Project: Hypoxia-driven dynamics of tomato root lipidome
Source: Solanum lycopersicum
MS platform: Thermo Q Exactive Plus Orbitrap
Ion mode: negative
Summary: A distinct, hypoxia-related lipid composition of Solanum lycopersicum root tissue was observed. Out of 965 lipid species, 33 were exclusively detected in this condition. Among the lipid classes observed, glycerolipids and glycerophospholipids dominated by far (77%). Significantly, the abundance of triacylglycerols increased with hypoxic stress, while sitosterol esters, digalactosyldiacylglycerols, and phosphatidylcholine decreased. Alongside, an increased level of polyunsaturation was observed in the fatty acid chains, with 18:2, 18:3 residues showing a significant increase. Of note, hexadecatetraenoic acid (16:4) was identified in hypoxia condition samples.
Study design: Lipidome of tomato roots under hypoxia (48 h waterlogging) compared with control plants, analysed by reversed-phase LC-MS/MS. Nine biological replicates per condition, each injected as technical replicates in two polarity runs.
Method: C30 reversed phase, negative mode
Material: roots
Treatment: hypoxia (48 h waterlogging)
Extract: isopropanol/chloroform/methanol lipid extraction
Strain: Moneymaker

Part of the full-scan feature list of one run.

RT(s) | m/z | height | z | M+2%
86 | 115.9149 | 1.3e5 | - | -
86 | 112.9802 | 1.3e5 | - | -
86 | 179.1868 | 1.1e5 | - | -
86 | 198.9214 | 1.0e5 | - | -
86 | 103.9299 | 5.2e4 | - | -
88 | 117.9178 | 5.5e5 | - | -
88 | 279.1635 | 1.0e5 | - | -
88 | 150.9901 | 7.9e4 | - | -
89 | 396.1749 | 1.5e5 | - | -
89 | 335.1504 | 8.1e4 | - | -
89 | 443.1827 | 7.2e4 | - | -
89 | 262.0305 | 6.4e4 | - | -
89 | 301.0751 | 6.3e4 | - | -
91 | 134.9265 | 1.2e5 | - | -
91 | 394.0794 | 1.0e5 | - | -
91 | 144.9277 | 9.2e4 | - | -
91 | 157.1224 | 7.3e4 | - | -
91 | 253.1810 | 6.6e4 | - | -
91 | 454.1303 | 5.6e4 | - | -
91 | 313.2024 | 5.6e4 | - | -
91 | 662.3312 | 5.5e4 | - | -
91 | 195.0656 | 5.2e4 | - | -
91 | 161.9346 | 5.1e4 | - | -
92 | 302.0466 | 5.3e5 | 1 | -
92 | 216.8534 | 4.4e5 | - | -
92 | 267.1966 | 1.1e5 | - | -
92 | 258.0569 | 1.0e5 | - | -
92 | 286.0517 | 9.7e4 | - | -
92 | 335.1695 | 8.9e4 | - | -
92 | 331.8288 | 6.0e4 | - | -
94 | 350.0466 | 5.6e4 | - | -
94 | 754.4024 | 5.2e4 | - | -
96 | 115.9150 | 1.6e5 | - | -
96 | 163.8965 | 1.5e5 | - | -
96 | 151.9879 | 1.4e5 | - | -
96 | 540.1178 | 1.3e5 | 1 | -
96 | 396.0882 | 6.8e4 | - | -
96 | 116.9689 | 6.6e4 | - | -
97 | 121.0282 | 5.1e5 | - | -
97 | 134.9206 | 2.3e5 | - | -
